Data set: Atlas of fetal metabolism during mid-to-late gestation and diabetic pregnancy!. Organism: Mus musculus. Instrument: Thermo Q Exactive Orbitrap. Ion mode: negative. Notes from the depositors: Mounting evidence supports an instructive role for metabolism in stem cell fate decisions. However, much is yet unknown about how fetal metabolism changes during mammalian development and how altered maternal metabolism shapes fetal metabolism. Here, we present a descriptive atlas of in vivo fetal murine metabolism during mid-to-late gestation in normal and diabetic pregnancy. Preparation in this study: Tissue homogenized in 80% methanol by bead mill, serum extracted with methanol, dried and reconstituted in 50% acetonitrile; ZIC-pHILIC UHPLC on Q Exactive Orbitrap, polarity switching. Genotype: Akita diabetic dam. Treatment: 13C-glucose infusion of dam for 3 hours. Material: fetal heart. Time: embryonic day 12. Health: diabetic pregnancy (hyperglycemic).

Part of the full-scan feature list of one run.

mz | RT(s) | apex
112.998 | 1070 | 9.6e3
323.872 | 1070 | 9.2e3
226.935 | 1070 | 8.5e3
200.956 | 1073 | 1.6e5
266.928 | 1073 | 1.6e5
244.904 | 1073 | 9.9e4
328.878 | 1073 | 9.3e4
377.981 | 1073 | 8.0e4
310.876 | 1073 | 7.9e4
262.907 | 1073 | 6.0e4
264.907 | 1073 | 4.2e4
288.885 | 1073 | 3.4e4
448.835 | 1073 | 2.7e4
368.867 | 1073 | 1.5e4
247.910 | 1073 | 1.4e4
286.921 | 1073 | 1.2e4
182.935 | 1077 | 1.0e5
394.849 | 1077 | 8.0e4
332.899 | 1077 | 7.8e4
350.868 | 1077 | 6.5e4
434.841 | 1077 | 4.9e4
370.871 | 1077 | 4.1e4
417.973 | 1077 | 4.0e4
352.892 | 1077 | 3.0e4
330.879 | 1077 | 2.9e4
318.886 | 1077 | 2.7e4
418.864 | 1077 | 2.6e4
483.944 | 1077 | 2.6e4
406.879 | 1077 | 2.1e4
338.883 | 1077 | 2.0e4
378.872 | 1077 | 2.0e4
238.912 | 1077 | 2.0e4
388.864 | 1077 | 1.9e4
239.928 | 1077 | 1.8e4
454.838 | 1077 | 1.8e4
421.848 | 1077 | 1.8e4
304.900 | 1077 | 1.8e4
461.963 | 1077 | 1.6e4
505.988 | 1077 | 1.5e4
527.970 | 1077 | 1.4e4
372.892 | 1080 | 1.1e5
291.894 | 1080 | 7.9e4
416.840 | 1080 | 7.2e4
311.890 | 1080 | 7.1e4
306.920 | 1080 | 6.6e4
500.811 | 1080 | 3.8e4
250.919 | 1080 | 3.5e4
336.887 | 1080 | 3.5e4
258.908 | 1080 | 3.1e4
522.803 | 1080 | 3.0e4
146.964 | 1080 | 2.9e4
283.905 | 1080 | 2.6e4
628.767 | 1080 | 2.5e4
371.868 | 1080 | 2.4e4
313.901 | 1080 | 2.3e4
330.895 | 1080 | 2.0e4
412.884 | 1080 | 1.9e4
374.871 | 1080 | 1.8e4
391.865 | 1080 | 1.8e4
240.949 | 1080 | 1.7e4
254.069 | 1080 | 1.3e4
405.844 | 1080 | 1.1e4
344.875 | 1083 | 9.0e4
438.863 | 1083 | 8.2e4
366.883 | 1083 | 8.2e4
364.871 | 1083 | 7.5e4
397.857 | 1083 | 7.0e4
478.855 | 1083 | 5.9e4
450.839 | 1083 | 5.9e4
419.864 | 1083 | 5.7e4
333.897 | 1083 | 5.7e4
417.854 | 1083 | 5.6e4
386.879 | 1083 | 5.5e4
399.868 | 1083 | 5.0e4
523.817 | 1083 | 4.5e4
409.865 | 1083 | 4.0e4
356.883 | 1083 | 3.8e4
389.868 | 1083 | 3.6e4
303.901 | 1083 | 3.5e4
470.834 | 1083 | 3.5e4
515.829 | 1083 | 3.4e4
436.842 | 1083 | 3.4e4
373.884 | 1083 | 3.3e4
548.814 | 1083 | 3.2e4
589.908 | 1083 | 2.9e4
576.799 | 1083 | 2.7e4
376.863 | 1083 | 2.6e4
442.850 | 1083 | 2.0e4
544.827 | 1083 | 1.7e4
562.795 | 1083 | 1.6e4
482.824 | 1083 | 1.4e4
320.901 | 1083 | 1.4e4
505.832 | 1087 | 7.4e4
538.818 | 1087 | 6.2e4
452.850 | 1087 | 5.4e4
485.836 | 1087 | 4.5e4
556.803 | 1087 | 4.4e4
503.821 | 1087 | 4.1e4
441.861 | 1087 | 4.1e4
609.786 | 1087 | 3.9e4
